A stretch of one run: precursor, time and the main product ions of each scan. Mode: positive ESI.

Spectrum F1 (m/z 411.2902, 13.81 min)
411.2901 100
393.2828 19
350.2762 10
365.2881 9
341.2709 9
347.2778 8
361.7835 4
319.2823 3
313.8555 3
333.9860 2
231.2643 2
199.1736 2
370.2816 2
71.0865 2

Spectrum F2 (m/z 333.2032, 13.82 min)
333.2036 100
217.8168 12
241.2715 12
246.1587 9
192.1898 7
291.8663 7
248.0890 6
207.9954 5
77.9478 5

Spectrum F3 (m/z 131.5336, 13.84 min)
88.0048 100
78.9995 26
115.9645 16
97.0101 9
111.0206 7
116.9718 3
57.9201 3
70.0131 2

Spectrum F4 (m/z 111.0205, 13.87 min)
88.0048 100
78.9995 31
97.0100 8
67.9792 2
63.0216 2

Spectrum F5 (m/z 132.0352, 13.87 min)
88.0048 100
89.0025 70
78.9996 16
97.0100 14
115.9643 11
79.9973 11
111.0206 11
117.9597 9
98.0076 8
112.0182 8
100.0144 7
116.9722 4
91.0090 3
69.9945 3

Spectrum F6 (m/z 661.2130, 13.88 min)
574.2059 100
540.1954 42
557.2031 37
643.2035 34
530.2161 31
539.1925 30
615.2080 24
429.1921 21
558.2054 21
602.1951 16
473.1812 13
527.1549 13
546.2119 12
501.1770 12

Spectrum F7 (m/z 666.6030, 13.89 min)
171.0139 100
153.0034 44
643.5867 35
391.3055 31
155.0191 22
137.0085 21
194.0299 7
121.0138 5
389.2899 4
625.5778 3
414.3213 3
162.0403 3
178.0350 2
156.9985 2

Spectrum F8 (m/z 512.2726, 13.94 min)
194.9407 100
217.9567 87
212.9511 30
235.9669 16
166.9455 11
258.9828 9
215.9802 8
205.9690 5
176.9300 5
415.1949 5
219.9845 5
234.0007 4
241.7453 3
215.9928 2

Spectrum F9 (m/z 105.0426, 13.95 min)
95.0496 100
105.0450 43
77.0391 27
53.0393 24
64.0164 8

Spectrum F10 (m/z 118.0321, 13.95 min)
95.0164 100
77.0059 56
118.0321 16
59.0736 5
95.0496 4
112.9669 3
113.0267 3
76.9336 2
58.0659 2

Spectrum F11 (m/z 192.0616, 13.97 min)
128.0194 100
110.0090 33
96.9956 24
151.0353 20
72.0450 14
150.0218 13
123.9646 9
146.0298 9
100.0248 7
78.9852 7
118.9842 6
168.9981 6
82.0143 6
169.0347 5

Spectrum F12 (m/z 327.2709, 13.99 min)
95.0164 100
327.2710 81
77.0059 59
118.0321 15
309.2607 8
83.0861 4
81.0704 3
69.0705 3
97.1016 3
95.0859 3
147.0837 2
109.0318 2
249.2579 2
113.0267 2

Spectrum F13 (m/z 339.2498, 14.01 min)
339.2505 100
321.2229 22
299.0609 8
171.0466 5
69.0016 4
202.7828 4
95.0164 4
154.9861 4
133.1015 4
82.8777 4
199.0276 4

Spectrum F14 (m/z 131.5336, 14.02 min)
88.0048 100
78.9995 30
115.9645 14
97.0100 14
69.1004 2

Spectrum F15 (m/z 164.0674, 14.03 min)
100.0247 100
82.0143 39
123.0404 25
118.0351 24
146.0632 13
141.0507 9
113.9642 3
140.9721 3

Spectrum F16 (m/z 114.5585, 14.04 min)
71.0297 100
62.0245 47
82.9948 17
81.9961 14
91.0012 13
94.0456 12
91.9999 10
91.0581 6
101.0417 5
69.0706 5
80.1132 4

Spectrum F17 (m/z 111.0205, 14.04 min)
88.0048 100
78.9995 28
97.0100 8
69.9945 2
77.9998 2

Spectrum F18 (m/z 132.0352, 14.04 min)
88.0048 100
89.0025 66
78.9995 14
115.9643 13
97.0099 11
79.9972 10
98.0077 10
111.0204 9
112.0183 8
117.9597 6
100.0145 4
116.9723 4

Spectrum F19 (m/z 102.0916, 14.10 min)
60.0451 100
56.9654 13
70.0132 10
79.0183 8
102.0914 4

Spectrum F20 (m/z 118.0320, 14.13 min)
95.0164 100
77.0059 51
118.0321 21
59.0737 4
76.9335 2
58.0658 2

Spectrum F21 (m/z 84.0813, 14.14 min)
56.0502 100
84.0813 19
57.0535 8
60.9204 6

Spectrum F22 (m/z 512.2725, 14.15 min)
194.9407 100
217.9566 92
212.9514 30
235.9670 18
166.9455 11
176.9302 8
258.9830 8
415.1947 5
205.9695 4
219.9847 4
234.0004 4
296.0078 3
111.1394 3
109.0775 3

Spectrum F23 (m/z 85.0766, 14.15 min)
85.0765 100
68.0501 17
58.0659 10

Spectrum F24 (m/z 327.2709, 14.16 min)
95.0164 100
327.2711 94
77.0059 64
118.0321 16
309.2603 7
97.1017 4
83.0862 4
81.0705 4
95.0860 4
69.0705 3
147.0836 3
109.1014 2
249.2576 2
111.1172 2

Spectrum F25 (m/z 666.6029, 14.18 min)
171.0139 100
153.0034 43
391.3055 34
643.5876 31
155.0190 24
137.0085 19
121.0138 8
194.0300 7
414.3232 4
389.2901 4
625.5775 3
407.3012 2

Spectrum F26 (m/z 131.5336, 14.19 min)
88.0048 100
78.9996 31
115.9642 14
97.0099 9
111.0206 7
116.9722 4
69.9944 3

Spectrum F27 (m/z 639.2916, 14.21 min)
581.2756 100
609.2705 70
554.2877 29
505.2578 22
493.2217 15
239.1541 11
549.2482 10
521.2562 10
552.2730 9
553.2822 9
525.2538 8
495.2752 7
539.2615 6
461.2025 5

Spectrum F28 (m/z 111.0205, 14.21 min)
88.0047 100
78.9995 28
97.0097 11
77.9993 3

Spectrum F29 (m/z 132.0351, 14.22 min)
88.0048 100
89.0025 66
78.9997 14
115.9642 12
97.0099 10
79.9973 9
117.9596 7
111.0206 7
98.0077 7
100.0145 7
112.0181 5
116.9721 4
118.9676 2
91.0091 2

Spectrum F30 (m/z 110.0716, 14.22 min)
77.9993 100
87.0046 92
110.0716 5
72.9378 2
68.9941 2

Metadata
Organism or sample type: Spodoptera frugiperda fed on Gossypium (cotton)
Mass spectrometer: Q Exactive
Preparation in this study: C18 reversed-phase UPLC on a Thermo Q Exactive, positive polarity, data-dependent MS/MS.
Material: larval faeces
Method: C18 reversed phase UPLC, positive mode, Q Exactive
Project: Massive Cotton pos gutcontent faeces
